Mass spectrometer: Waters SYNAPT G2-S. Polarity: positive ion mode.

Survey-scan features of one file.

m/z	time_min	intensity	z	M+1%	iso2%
473.307	9.32	7.2e2	-	-	-
531.257	9.32	7.2e2	-	-	-
645.453	9.32	7.1e2	-	-	-
666.482	9.32	6.0e2	-	-	-
731.491	9.32	4.9e2	-	-	-
796.735	9.32	4.6e2	-	-	-
487.231	9.32	4.2e2	-	-	-
821.662	9.32	3.8e2	-	-	-
239.149	9.32	3.5e2	-	-	-
373.119	9.32	3.4e2	-	-	-
841.582	9.32	3.4e2	-	-	-
827.623	9.32	2.9e2	-	-	-
512.415	9.34	3.8e3	1	27	-
556.442	9.34	2.8e3	1	29	-
643.438	9.34	2.1e3	-	-	-
363.310	9.34	2.0e3	1	29	-
424.362	9.34	1.4e3	-	-	-
547.230	9.34	1.1e3	1	30	-
503.204	9.34	8.7e2	-	-	-
750.608	9.34	6.7e2	-	-	-
760.220	9.34	5.8e2	-	-	-
517.373	9.34	5.8e2	-	-	-
522.378	9.34	5.7e2	-	-	-
495.391	9.34	5.7e2	-	-	-
601.434	9.34	5.6e2	-	-	-
607.230	9.34	4.6e2	-	-	-
215.126	9.34	4.3e2	-	-	-
665.388	9.34	3.6e2	-	-	-
519.179	9.34	3.1e2	-	-	-
644.433	9.34	3.0e2	-	-	-
468.389	9.36	2.4e3	1	38	-
407.336	9.36	1.6e3	1	31	-
489.319	9.36	9.6e2	-	-	-
820.639	9.36	8.5e2	-	-	-
591.256	9.36	8.2e2	-	-	-
445.292	9.36	6.2e2	1	39	-
380.338	9.36	5.8e2	-	-	-
575.283	9.36	5.1e2	-	-	-
566.382	9.36	3.7e2	-	-	-
820.562	9.36	3.4e2	-	-	-
781.580	9.36	3.2e2	-	-	-
425.410	9.38	1.4e3	-	-	-
451.363	9.38	8.9e2	-	-	-
429.319	9.38	8.5e2	-	-	-
533.344	9.38	8.2e2	-	-	-
355.131	9.38	8.2e2	-	-	-
473.344	9.38	7.8e2	-	-	-
499.154	9.38	6.5e2	-	-	-
461.197	9.38	5.7e2	-	-	-
385.291	9.38	5.1e2	-	-	-
691.486	9.38	4.5e2	-	-	-
311.116	9.38	3.8e2	-	-	-
635.283	9.38	3.6e2	-	-	-
483.179	9.39	1.4e3	-	-	-
445.223	9.39	1.0e3	-	-	-
467.206	9.39	9.8e2	-	-	-
489.289	9.39	7.3e2	-	-	-
339.158	9.39	6.6e2	-	-	-
198.991	9.39	5.3e2	-	-	-
469.351	9.39	4.6e2	-	-	-
482.404	9.39	4.5e2	-	-	-
402.357	9.39	4.5e2	-	-	-
761.218	9.39	3.9e2	3	85	-
753.520	9.39	3.6e2	-	-	-
776.623	9.41	1.4e3	1	46	31
905.698	9.41	6.6e2	-	-	-
758.564	9.41	6.2e2	-	-	-
563.204	9.41	4.6e2	-	-	-
638.393	9.41	3.2e2	-	-	-
865.679	9.41	3.1e2	-	-	-
790.593	9.41	3.0e2	-	-	-
355.284	9.44	1.9e3	-	-	-
327.252	9.44	1.6e3	-	-	-
516.425	9.44	1.6e3	-	-	-
549.412	9.44	1.5e3	-	-	-
544.455	9.44	1.3e3	-	-	-
817.673	9.44	1.1e3	1	37	-
133.064	9.44	9.5e2	-	-	-
810.753	9.44	8.4e2	-	-	-
522.385	9.44	7.1e2	-	-	-
236.167	9.44	6.8e2	-	-	-
539.378	9.44	6.6e2	-	-	-
827.711	9.44	6.4e2	-	-	-
815.707	9.44	5.7e2	1	55	-
898.776	9.44	5.6e2	1	48	-
813.692	9.44	5.5e2	-	-	-
383.317	9.44	4.9e2	-	-	-
507.325	9.44	4.8e2	-	-	-
787.672	9.44	4.6e2	-	-	-
683.517	9.44	4.5e2	-	-	-
523.472	9.44	4.5e2	-	-	-
479.333	9.44	4.4e2	-	-	-
871.711	9.44	4.2e2	-	-	-
689.494	9.44	4.2e2	-	-	-
891.663	9.44	4.1e2	-	-	-
689.534	9.44	4.1e2	1	66	-
921.728	9.44	4.1e2	-	-	-
895.722	9.44	3.8e2	-	-	-
853.723	9.44	3.7e2	-	-	-
848.764	9.44	3.7e2	-	-	-
